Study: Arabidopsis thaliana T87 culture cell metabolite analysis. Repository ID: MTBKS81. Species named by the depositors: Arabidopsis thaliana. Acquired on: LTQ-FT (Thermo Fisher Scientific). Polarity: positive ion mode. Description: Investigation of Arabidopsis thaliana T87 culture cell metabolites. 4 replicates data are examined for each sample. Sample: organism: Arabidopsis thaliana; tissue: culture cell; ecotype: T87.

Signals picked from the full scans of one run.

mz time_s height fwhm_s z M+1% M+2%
1058.459 1474 2.7e4 10 - - -
1109.172 1475 3.3e4 5 - - -
924.643 1475 2.4e4 7 - - -
923.640 1475 2.0e4 5 - - -
1058.085 1475 2.0e4 9 - - -
924.108 1476 1.0e4 5 - - -
1108.772 1477 3.8e4 10 - - -
811.300 1477 1.9e4 5 - - -
271.188 1478 2.8e4 29 - - -
932.391 1478 2.6e4 5 - - -
249.206 1479 4.5e4 23 - - -
373.128 1481 1.9e4 7 - - -
557.164 1482 1.8e4 12 - - -
644.235 1482 1.5e4 7 - - -
552.196 1482 6.6e3 5 - - -
380.192 1483 2.0e4 7 - - -
294.267 1483 1.0e4 11 - - -
740.262 1484 1.8e4 9 - - -
996.930 1485 2.0e4 11 - - -
538.230 1486 1.7e4 4 - - -
252.217 1487 1.6e4 34 - - -
997.505 1488 2.8e4 5 - - -
996.788 1489 2.6e4 7 - - -
997.218 1489 2.0e4 12 - - -
223.488 1490 9.7e3 12 - - -
997.360 1491 1.7e4 5 - - -
295.267 1491 1.1e4 14 - - -
266.232 1493 4.1e4 59 - - -
223.491 1493 9.9e3 5 - - -
658.214 1496 3.1e4 8 - - -
490.229 1496 6.8e3 6 - - -
626.246 1498 3.3e4 7 - - -
831.913 1499 2.9e4 7 2 114 -
249.206 1500 3.0e4 8 - - -
609.219 1501 2.9e4 6 - - -
223.492 1501 1.2e4 11 - - -
224.185 1501 9.4e3 5 - - -
554.933 1502 1.2e4 5 - - -
1086.383 1503 3.4e4 6 1 69 -
1007.678 1503 3.0e4 8 - - -
